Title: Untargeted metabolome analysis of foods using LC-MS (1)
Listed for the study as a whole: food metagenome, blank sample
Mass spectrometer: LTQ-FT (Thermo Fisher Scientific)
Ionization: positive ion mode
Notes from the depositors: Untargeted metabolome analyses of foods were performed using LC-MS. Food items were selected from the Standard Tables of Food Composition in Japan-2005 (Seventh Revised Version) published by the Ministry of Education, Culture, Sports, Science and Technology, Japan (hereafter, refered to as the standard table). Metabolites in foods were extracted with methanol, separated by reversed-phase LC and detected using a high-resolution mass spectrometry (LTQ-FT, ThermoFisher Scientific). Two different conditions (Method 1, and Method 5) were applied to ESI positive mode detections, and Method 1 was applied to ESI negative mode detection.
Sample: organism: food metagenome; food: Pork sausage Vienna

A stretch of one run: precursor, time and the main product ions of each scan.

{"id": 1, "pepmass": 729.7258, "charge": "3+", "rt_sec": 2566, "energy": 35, "mass_to_charge": [1977.3563,1956.3026,1932.5457,993.4211,832.0760,831.2960,662.7036,527.2715], "i": [7,3,3,19,3,29,100,4]}

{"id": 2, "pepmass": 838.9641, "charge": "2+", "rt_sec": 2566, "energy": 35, "mass_to_charge": [1466.7704,1372.7587,1254.8989,1245.5740,1244.5824,1237.7377,1184.6981,1183.7212,1132.5789,1131.7073,1130.9521,932.5088,830.2634,821.3206,819.4940,806.5953,794.6769,783.1131,782.4656,774.4373,773.5775,745.5626,744.3125,734.1831,720.5220,621.4367,494.3882,433.3955], "i": [62,20,75,39,84,23,32,34,26,36,23,39,20,50,22,24,28,72,100,35,19,26,42,96,35,20,24,26]}

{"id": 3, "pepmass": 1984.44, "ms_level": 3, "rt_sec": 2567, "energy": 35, "mass_to_charge": [1978.4055,1976.3528,1973.5583,1972.3489,1969.5579,1961.9343,1951.9426,1948.4773,1942.0703,1935.5222,1929.7292,1866.5398,1848.6953,1797.3467], "i": [13,6,4,35,30,100,7,8,5,12,8,5,8,15]}

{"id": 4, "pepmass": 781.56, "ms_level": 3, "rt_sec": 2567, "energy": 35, "mass_to_charge": [767.7905,766.0169,757.8415,752.9908,740.7442,736.2781,705.6036,701.6326,654.6298,589.9605,555.1415,553.6987,552.9453,462.8057,235.3947], "i": [39,56,100,71,58,11,41,10,13,22,11,5,5,6,24]}

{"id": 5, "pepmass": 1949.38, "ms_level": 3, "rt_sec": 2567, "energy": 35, "mass_to_charge": [1942.2080,1940.2068,1932.8909,1930.1895,1925.2449,1913.1682,1910.8125,1898.6255,1893.9412,1892.0886,1890.3569,1889.1350,1887.0571,1883.0374,1878.8718,1860.5212,1847.7131,1830.3101,1827.2898,1825.6030,1824.1047,1816.9678,1815.0366,1810.1418,1802.9980,1744.2549,1738.7749,587.6359], "i": [43,11,13,8,14,100,40,11,21,12,9,11,10,51,37,24,16,41,34,14,9,30,16,13,17,29,11,26]}

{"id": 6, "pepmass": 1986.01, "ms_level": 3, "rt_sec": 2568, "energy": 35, "mass_to_charge": [1984.2207,1981.6743,1977.4875,1975.5112,1972.8176,1969.4861,1958.2378,1957.3269,1955.2566,1947.6172,1945.5833,1941.8643,1936.4570,1932.5854,1930.8152,1925.9592,1923.3281,1895.0308,1889.0571,1878.6851,1870.5808,1860.0532,1850.2832,1846.3438,1845.1248,1836.8381,1785.2534,1678.8418], "i": [100,15,72,6,63,15,97,81,22,7,12,8,18,13,8,11,19,17,7,64,6,9,8,10,52,12,6,6]}

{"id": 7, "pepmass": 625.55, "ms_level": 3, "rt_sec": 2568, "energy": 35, "mass_to_charge": [598.9534,589.2598,588.2419,586.8256,585.6523,563.6326,553.4539,528.5213,527.6133,501.1190,491.3922,457.2994,369.7925,263.0770,209.2113], "i": [63,46,67,100,26,26,13,15,94,15,35,18,10,13,21]}

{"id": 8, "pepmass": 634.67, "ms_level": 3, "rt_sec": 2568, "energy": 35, "mass_to_charge": [626.1160,616.3157,613.2413,608.5409,600.0100,580.6132,577.5662,573.3798,571.1607,554.6150,546.0244,541.7614,534.5551,528.7957,527.9505,485.5142,459.8722,434.4755,393.6390,339.5759,338.2712,285.1895,216.8948], "i": [100,33,30,49,22,65,43,15,9,4,23,22,27,17,42,10,17,5,32,7,19,17,29]}

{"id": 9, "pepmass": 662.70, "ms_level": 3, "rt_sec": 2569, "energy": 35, "mass_to_charge": [651.0912,647.0370,595.9580,594.4124,592.3658,590.5170,587.2458,583.4643,567.5444,566.2266,554.5244,535.3713,531.6193,522.5364,506.3156,495.9116,475.5704,474.9472,408.2701,397.8124,354.9205,338.2612,325.2369,307.3091,298.3334,297.0310,254.2336,212.1679], "i": [15,7,17,9,22,17,45,38,7,20,15,10,74,18,16,12,29,47,8,31,12,8,100,10,9,17,15,48]}

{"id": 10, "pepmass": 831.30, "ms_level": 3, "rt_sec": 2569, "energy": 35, "mass_to_charge": [821.9988,802.7724,759.9617,757.9861,731.3105,727.6772,723.0977,722.4736,713.3810,600.5264,582.3586,554.3263,471.8216,454.2828,372.0854,355.2783,340.1138], "i": [6,25,15,100,3,6,17,25,40,20,8,18,5,8,6,30,5]}

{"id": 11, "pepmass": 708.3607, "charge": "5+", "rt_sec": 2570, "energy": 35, "mass_to_charge": [1996.2335,1995.6151,1980.8943,1978.7863,1973.9967,1967.3376,1809.6078,971.2613,883.7039,845.6913,839.7529,815.8216,813.2897,800.1309,784.2415,781.5534,778.2276,777.1143,772.8006,751.1406,726.8078,680.1007,676.9254,669.9811,663.1938,634.5762,503.3039,446.3751], "i": [10,27,51,20,16,14,15,10,9,100,14,14,11,11,15,35,10,14,9,18,9,10,13,25,10,33,10,9]}

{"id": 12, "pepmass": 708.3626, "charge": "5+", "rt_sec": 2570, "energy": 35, "mass_to_charge": [1979.6307,1976.7177,1964.9230,1938.6697,1931.6586,1916.7987,1892.5764,970.5139,906.4942,883.5551,846.5012,845.5118,815.8221,813.0966,811.3425,800.5850,799.9120,783.9638,781.6644,777.0659,751.0312,726.5846,696.7348,680.2883,670.2079,662.9225,634.5110,503.4805], "i": [10,10,13,16,20,16,18,17,10,16,12,100,21,16,15,11,10,21,55,14,16,12,10,16,21,13,61,28]}

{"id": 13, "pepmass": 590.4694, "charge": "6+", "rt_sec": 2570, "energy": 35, "mass_to_charge": [1987.5984,1978.1632,845.5739,751.0353,727.3257,705.7027,680.4343,677.0358,670.1390,662.9476,658.6056,654.5180,652.7914,634.5097,629.8010,626.3105,625.5376,622.6646,622.0075,579.1153,577.5617,575.8259,567.3138,564.0468,528.1393,503.5663,476.1218,417.2692], "i": [38,13,12,16,11,14,50,16,25,9,10,11,10,52,11,13,100,11,26,10,11,10,14,14,19,23,14,12]}

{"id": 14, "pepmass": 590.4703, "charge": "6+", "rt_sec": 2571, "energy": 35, "mass_to_charge": [1992.3485,1977.9498,1971.4187,1963.7511,1958.9294,1948.6912,1933.7970,886.0361,846.4817,845.2410,784.1994,726.6216,705.6857,681.6269,680.4124,670.0919,663.1562,654.2125,634.5610,625.7239,621.8929,567.3212,564.1733,563.4875,561.7059,528.3002,518.5247,417.3609], "i": [27,33,52,87,19,54,19,27,20,21,19,22,30,39,60,57,22,23,89,100,29,20,21,37,21,29,23,24]}

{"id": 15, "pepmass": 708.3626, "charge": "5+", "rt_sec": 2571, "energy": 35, "mass_to_charge": [1994.0433,1973.3893,1960.0804,1917.9163,1816.7126,1005.4134,970.6812,906.8752,846.9452,845.9776,845.3312,840.0160,816.0887,811.6282,800.3635,784.1194,782.1744,781.4484,777.0406,751.6016,750.9841,748.9880,698.1638,680.4515,670.1937,635.1275,634.4157,503.5689], "i": [28,88,55,15,56,17,27,17,17,71,100,13,30,15,18,22,16,63,20,16,21,13,17,31,43,23,75,28]}

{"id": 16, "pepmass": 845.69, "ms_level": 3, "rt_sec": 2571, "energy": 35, "mass_to_charge": [833.4537,826.2345,817.7955,816.4877,810.8301,807.2111,800.6724,784.6616,779.3446,768.6619,767.4056,750.6368,745.8544,740.4984,736.2015,717.7137,673.5773,662.2012,654.3959,640.5230,634.8113,598.7213,571.4748,422.3657,421.6014], "i": [53,24,7,82,37,12,41,18,18,50,6,15,38,100,42,71,19,10,5,27,7,56,14,29,14]}

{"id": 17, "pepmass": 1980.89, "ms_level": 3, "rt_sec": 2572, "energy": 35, "mass_to_charge": [1974.2756,1967.6121,1962.8972,1954.4177,1951.5059,1948.8118,1947.1042,1941.0562,1938.9543,1932.4480,1925.4963,1916.5894,1912.9077,1905.3235,1897.1804,1896.2676,1889.0312,1886.0261,1884.5940,1871.1831,1865.8069,1846.2542,1824.2302,1783.9707,1782.5234,1701.0151,844.9227], "i": [11,14,3,14,5,22,17,9,15,100,7,4,4,85,14,45,7,3,9,4,16,5,4,4,5,8,3]}

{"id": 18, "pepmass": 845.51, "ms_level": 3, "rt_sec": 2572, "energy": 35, "mass_to_charge": [833.6258,768.6830,767.4368,731.4028,718.0248,704.1093,692.4570,675.4189,569.4191,393.3801,385.2785], "i": [34,86,56,17,100,26,23,63,58,15,76]}

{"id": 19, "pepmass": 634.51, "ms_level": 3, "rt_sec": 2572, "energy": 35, "mass_to_charge": [625.6543,579.2765,577.1185,483.4797,461.5746,459.3043,421.5940], "i": [91,75,100,23,47,70,54]}

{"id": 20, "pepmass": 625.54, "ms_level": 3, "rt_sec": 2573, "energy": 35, "mass_to_charge": [613.9160,613.1927,609.1210,605.8629,604.5590,596.7214,588.2770,578.2138,576.4479,574.2506,573.4320,563.9335,559.4827,555.5309,554.3821,553.3586,545.9072,542.0193,531.0793,515.4406,502.0676,497.0160,475.4161,413.5562,398.4418,377.9156,328.2247,222.7416], "i": [38,54,12,30,61,14,33,16,23,15,10,100,22,9,9,25,71,10,13,52,7,7,15,15,6,10,22,14]}

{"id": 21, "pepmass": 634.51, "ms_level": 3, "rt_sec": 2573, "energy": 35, "mass_to_charge": [613.0396,588.8843,585.5899,557.4254,545.3918,533.1275,532.2642,531.6439,527.9211,519.3458,506.4503,497.3196,459.7095,377.4772,337.9398,213.9657], "i": [100,53,29,7,16,25,9,8,49,34,23,12,27,4,15,5]}

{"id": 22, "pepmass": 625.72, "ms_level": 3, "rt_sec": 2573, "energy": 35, "mass_to_charge": [590.3755,589.2771,586.4476,584.8510,527.8494,492.5192,461.4845,436.9262,372.1793,317.0698,288.0906,261.0197], "i": [11,14,93,19,46,90,66,64,100,8,18,55]}

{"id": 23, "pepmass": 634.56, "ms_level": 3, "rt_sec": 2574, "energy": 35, "mass_to_charge": [625.9429,625.2359,623.9718,553.4380,528.5494,527.7453,493.6686,382.6696,371.9409,261.2066], "i": [16,44,40,48,27,100,26,32,19,64]}

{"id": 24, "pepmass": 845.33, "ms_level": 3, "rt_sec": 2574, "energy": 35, "mass_to_charge": [833.3888,817.4158,816.5831,807.4373,784.3531,768.5489,753.0685,751.0378,740.6271,733.4328,732.5623,722.6099,709.3019,689.6298,656.5191,654.7026,639.1042,599.5146,576.3834,561.5905,554.2748,542.1458,465.6406,423.3926,422.5474,421.5516,361.1716,353.0568], "i": [39,31,16,40,41,56,22,100,60,9,39,33,12,7,6,9,17,52,15,16,41,27,8,34,22,21,12,8]}

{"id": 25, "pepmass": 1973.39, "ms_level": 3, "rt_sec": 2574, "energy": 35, "mass_to_charge": [1966.8115,1966.1924,1962.3567,1961.7341,1958.2966,1949.7815,1944.3406,1939.5339,1938.7622,1932.9087,1931.6348,1928.8123,1928.1646,1927.3328,1920.8074,1918.7449,1905.8743,1896.4976,1885.4500,1872.1028,1862.3340,1851.1204,1835.3916,1833.8340,1818.9922,1792.5376,1777.9587,1150.3416], "i": [29,5,9,5,11,16,12,4,5,17,6,11,41,5,16,100,4,58,4,4,26,20,7,35,6,7,45,3]}

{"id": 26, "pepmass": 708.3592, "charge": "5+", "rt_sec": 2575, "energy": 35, "mass_to_charge": [1998.3463,1994.8256,1991.8158,1987.5549,1971.1506,1968.7279,1951.0033,970.7917,883.2365,846.4736,845.5425,816.5570,813.4762,800.2336,783.7599,781.6658,776.9894,751.3763,698.4876,681.5563,680.2318,670.7396,669.9709,663.1791,649.5749,636.1235,634.4257,503.4934], "i": [8,38,100,12,11,38,12,11,5,5,31,7,6,6,7,26,5,16,12,7,19,8,7,9,7,5,28,10]}

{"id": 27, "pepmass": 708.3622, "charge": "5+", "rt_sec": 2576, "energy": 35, "mass_to_charge": [1997.2445,1994.1066,1985.6368,1982.6976,1982.0817,1974.3990,1969.9280,1955.1902,1883.5598,1874.9988,1006.4942,971.0620,883.8281,846.2662,845.3724,839.6060,800.2748,784.4833,781.4042,767.7899,751.2471,726.7026,690.8284,660.0053,635.7335,634.4539,503.2963,480.8291], "i": [100,23,26,82,16,16,27,50,33,21,15,19,18,34,65,22,17,37,36,15,21,17,18,19,19,87,19,17]}

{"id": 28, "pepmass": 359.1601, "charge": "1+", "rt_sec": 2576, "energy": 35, "mass_to_charge": [331.2474], "i": [100]}

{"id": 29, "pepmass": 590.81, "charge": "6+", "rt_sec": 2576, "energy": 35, "mass_to_charge": [1999.8191,1994.1399,1984.6281,1981.4425,1980.2341,1976.7019,1968.7643,1966.4410,1959.8855,1937.3533,1907.1984,781.8139,765.4304,751.2377,728.3741,705.4717,680.5565,676.9523,669.9548,662.6892,634.4666,625.6913,578.9996,567.4207,562.2773,527.8754,518.0834,446.2567], "i": [51,25,10,42,28,23,10,28,59,100,20,8,7,11,13,15,9,10,21,9,53,57,15,20,9,13,7,10]}

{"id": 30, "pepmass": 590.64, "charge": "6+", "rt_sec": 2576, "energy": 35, "mass_to_charge": [1990.3539,1970.8666,1917.8256,1903.9298,1861.6217,781.7335,750.9201,728.4494,726.6845,705.5889,682.0773,681.4174,680.3185,677.0818,670.3456,658.5499,654.4624,634.5880,629.9741,625.5412,621.7547,577.5645,567.1582,563.6434,528.0668,503.9462,503.2495,417.2604], "i": [20,33,19,46,18,30,22,28,26,34,28,22,62,20,35,22,18,95,26,100,29,18,25,38,22,17,18,16]}

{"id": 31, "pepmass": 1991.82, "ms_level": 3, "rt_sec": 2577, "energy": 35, "mass_to_charge": [1983.3987,1982.5830,1980.3049,1978.7864,1977.8481,1975.4500,1974.1165,1970.7393,1965.8582,1962.3962,1961.5432,1941.5383,1934.7097,1920.5237,1919.6980,1888.6348,1884.3101,1829.0408,1827.7793,1808.8538], "i": [14,79,17,4,100,31,48,13,30,6,53,24,15,21,14,11,9,3,23,5]}

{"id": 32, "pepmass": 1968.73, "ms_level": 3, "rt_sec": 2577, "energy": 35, "mass_to_charge": [1963.0359,1956.9924,1954.2329,1949.0413,1944.3635,1942.9453,1941.4111,1937.1687,1932.1074,1926.9978,1914.6135,1906.0474,1904.0691,1901.0166,1881.5869,1880.7029,1875.3914,1845.4324,1826.0703,1795.9783,1794.0024,1792.2102,1784.8469,1698.9141,1684.2246,1232.8547], "i": [7,11,22,20,7,10,35,3,6,14,100,12,29,5,20,3,5,36,12,4,11,8,7,3,5,11]}

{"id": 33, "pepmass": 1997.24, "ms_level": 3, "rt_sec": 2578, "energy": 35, "mass_to_charge": [1993.0166,1982.1824,1980.6028,1968.9924,1967.8264,1962.9062,1918.2341], "i": [42,14,100,6,3,14,24]}

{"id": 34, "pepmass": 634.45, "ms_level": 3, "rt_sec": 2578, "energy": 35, "mass_to_charge": [625.8228,616.9752,616.3372,612.8287,603.4639,556.7011,527.9507,384.1945,373.2772,363.9745], "i": [33,25,68,47,10,5,100,24,9,3]}

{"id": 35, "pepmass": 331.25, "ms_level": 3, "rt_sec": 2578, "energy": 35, "mass_to_charge": [313.1630,285.2870,271.1464,256.7670,253.2217,238.1034,230.1675,213.2386,198.8774,194.0351,179.9069,178.0133,166.1392,164.0043,160.0123,152.0462,150.0493,146.0523,137.9889,134.0072,118.0243,107.9690], "i": [77,9,100,5,18,6,5,4,3,12,25,39,20,53,16,41,23,8,15,24,3,5]}

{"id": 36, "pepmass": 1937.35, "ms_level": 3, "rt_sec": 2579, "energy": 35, "mass_to_charge": [1929.3801,1918.3083,1916.9343,1912.1819,1899.7827,1896.6956,1888.2786,1885.3579,1882.3801,1875.5093,1872.3264,1854.5249,1840.4119,1830.4399,1737.2996,1688.8577,955.4760], "i": [38,8,100,29,5,16,24,3,10,11,11,4,5,21,6,24,5]}

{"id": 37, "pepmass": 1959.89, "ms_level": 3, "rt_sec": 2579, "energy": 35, "mass_to_charge": [1952.5554,1944.2732,1941.2600,1937.5015,1936.3230,1934.7349,1930.9934,1930.0178,1923.1169,1908.1096,1904.8086,1896.8333,1894.6343,1887.8193,1884.5952,1881.0500,1866.4478,1865.6040,1846.7068,1842.1345,1829.4829,1795.0891,1753.4414,1720.1404,1663.4893,1611.8037,1475.8420,890.2250], "i": [28,92,34,6,9,24,8,28,6,12,54,6,100,15,9,69,7,69,11,34,6,14,10,13,8,25,7,7]}

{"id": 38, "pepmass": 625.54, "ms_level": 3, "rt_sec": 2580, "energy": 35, "mass_to_charge": [604.9583,590.6550,589.7807,576.3499,564.2171,563.4550,559.2410,558.2399,546.4907,540.6542,527.9921,516.3832,485.4731,476.9722,476.1755,462.0822,457.2789,427.7697,378.7842,376.9138,356.2699,338.2186,329.3419,310.4155,233.4922], "i": [84,27,100,80,28,21,38,100,10,35,27,34,21,25,36,44,9,10,27,15,51,19,37,34,27]}

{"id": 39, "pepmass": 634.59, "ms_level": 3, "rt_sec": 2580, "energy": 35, "mass_to_charge": [598.9278,589.3738,580.5895,576.6212,563.3902,542.5991,528.5092,471.4974,468.1088,421.3958,408.5175,384.7159,384.0070,372.2164,338.4209,290.6683], "i": [28,56,45,38,30,5,61,13,6,6,19,100,10,13,13,12]}

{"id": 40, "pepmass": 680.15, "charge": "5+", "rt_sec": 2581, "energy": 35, "mass_to_charge": [1981.3313,1973.9163,1959.3903,1958.1254,1941.8552,1939.3722,1925.7473,1923.4680,1871.2291,1009.3943,971.0552,845.5386,800.4922,784.2657,781.6296,777.1660,772.6987,750.9149,670.5745,669.7883,662.9901,654.5734,653.0124,649.4100,645.6564,634.5576,576.8166,275.2126], "i": [16,7,7,18,7,8,41,12,7,7,6,59,8,18,100,19,12,11,9,13,7,7,35,13,8,22,6,6]}

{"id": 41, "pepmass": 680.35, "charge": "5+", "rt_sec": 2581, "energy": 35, "mass_to_charge": [1996.3639,1978.3580,1954.1707,1948.2667,970.7703,900.0610,883.5279,865.5732,846.1691,845.4592,839.6442,826.8415,816.1592,800.8215,784.0898,782.5887,781.5974,777.2037,751.2526,726.6625,670.2128,652.9644,649.3922,643.6445,634.5266,576.5031,563.7380,275.1057], "i": [4,5,16,5,4,4,6,4,13,29,6,6,5,5,8,7,100,16,9,8,13,20,16,5,18,4,6,6]}

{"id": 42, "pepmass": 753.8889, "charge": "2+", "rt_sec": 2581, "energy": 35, "mass_to_charge": [1467.7528,1274.7887,1211.9805,1123.8350,1112.6740,1067.6021,1038.9966,956.5410,940.8569,900.6454,899.3684,824.6294,817.8278,778.3249,734.6149,721.9815,704.4073,687.9872,678.4667,673.6180,654.3336,637.8475,607.4031,594.2795,538.4811,442.6713,440.5027,424.4148], "i": [14,28,16,16,29,30,39,19,39,45,15,19,22,57,15,32,24,29,100,21,55,46,56,18,14,19,14,28]}

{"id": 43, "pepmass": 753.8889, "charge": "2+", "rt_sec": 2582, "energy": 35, "mass_to_charge": [1275.6932,1274.6726,1256.5396,1173.5770,1128.0481,1113.5544,1112.4965,1039.3745,901.4671,900.4805,779.8721,735.9299,688.1266,687.4058,678.6075,655.9035,638.4614,637.8099,628.9326,607.3604,589.4706], "i": [6,11,8,5,4,5,9,3,5,18,6,3,9,26,100,3,4,11,14,8,6]}

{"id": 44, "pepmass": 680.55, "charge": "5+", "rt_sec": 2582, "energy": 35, "mass_to_charge": [1974.3116,1928.7965,1916.6233,883.2779,864.4831,863.4423,846.0843,845.4167,839.4219,835.7512,813.3004,800.1042,784.9621,784.1168,781.7433,777.7501,777.1068,751.7889,750.7678,705.3297,670.1091,652.9445,649.3889,635.8282,634.6513,630.3460,432.4995,275.1487], "i": [3,6,4,6,4,3,20,23,4,4,4,4,5,3,100,7,10,6,6,4,13,28,10,3,20,4,8,4]}

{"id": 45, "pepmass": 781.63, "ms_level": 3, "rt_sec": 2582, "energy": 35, "mass_to_charge": [769.0490,767.2997,766.0423,756.5733,751.0574,724.4254,717.3789,712.1823,699.9796,698.9637,655.5704,652.5863,651.3751,645.4731,613.5040,599.4160,585.3416,572.1521,543.5241,506.4068,475.3877,466.5554,429.6848,349.1869,338.2437,328.3117], "i": [10,12,46,5,100,22,21,5,60,32,18,14,14,26,27,19,5,51,26,18,10,20,21,20,13,38]}

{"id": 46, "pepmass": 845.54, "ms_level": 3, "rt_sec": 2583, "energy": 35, "mass_to_charge": [839.9986,833.2665,829.6840,825.6300,824.5960,817.1985,816.2528,788.2590,785.1442,767.5940,740.7076,731.4981,726.4141,719.2241,689.3734,654.6275,616.9365,580.3991,579.4130,537.3184,527.8234,525.2066,519.7293,466.5239,403.1422,397.4466,319.9225,239.7635], "i": [60,27,40,44,36,29,90,28,38,48,100,10,96,40,11,28,31,38,40,17,61,8,41,19,10,9,18,6]}

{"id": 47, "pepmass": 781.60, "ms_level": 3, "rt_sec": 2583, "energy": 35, "mass_to_charge": [767.6352,766.4848,764.7419,762.8376,759.9614,752.4907,750.7973,742.1638,740.7089,728.5998,724.1935,698.3007,690.2698,689.3175,684.7757,681.5390,680.0133,654.5220,651.0239,591.5239,589.2801,587.2642,584.8682,573.3831,572.3577,561.6835,540.7422,505.1575], "i": [100,40,65,61,57,45,82,71,71,53,92,85,38,26,57,52,56,68,37,35,47,28,54,30,45,56,75,84]}

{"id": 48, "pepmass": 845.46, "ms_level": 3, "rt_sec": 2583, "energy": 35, "mass_to_charge": [808.6503,789.9008,784.0284,767.7607,751.2546,741.3172,726.5453,709.4981,697.4871,689.2574,635.0863,626.2854], "i": [100,51,37,22,30,75,34,30,52,15,47,20]}

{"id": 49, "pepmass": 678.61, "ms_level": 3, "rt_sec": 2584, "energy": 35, "mass_to_charge": [670.0823,664.5915,652.6695,651.3315,650.2918,646.3804,642.3790,632.6550,630.8965,629.9243,628.8218,621.8901,619.8907,604.8494,587.2106,581.2941,571.4689,561.0662,539.1981,520.4724,492.6404,474.1663,456.4863,454.4467,357.3986,339.5244,298.1524,244.2069], "i": [23,34,14,15,29,5,5,11,5,18,100,18,5,10,8,6,30,5,7,21,15,9,4,12,6,5,22,11]}

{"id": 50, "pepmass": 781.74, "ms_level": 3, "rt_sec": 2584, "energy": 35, "mass_to_charge": [767.8883,765.6911,762.5444,756.7574,753.7514,752.8729,751.2034,741.7510,740.8848,733.2049,732.3366,728.7652,724.6910,713.8071,706.2973,694.1915,690.0607,669.7468,655.5486,654.5364,590.5629,589.2972,576.6608,559.4913,553.4418,505.4742,411.9482,328.3195], "i": [87,41,65,23,23,22,100,26,74,42,22,94,34,26,22,30,23,25,30,99,26,65,28,26,22,29,23,29]}

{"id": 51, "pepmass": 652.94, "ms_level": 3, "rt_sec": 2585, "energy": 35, "mass_to_charge": [636.1896,635.1976,634.4708,594.6839,554.2578,536.5894,527.9019,500.2307,397.9783,375.3042,332.3150,231.3975], "i": [53,100,18,18,7,37,28,52,12,22,36,8]}
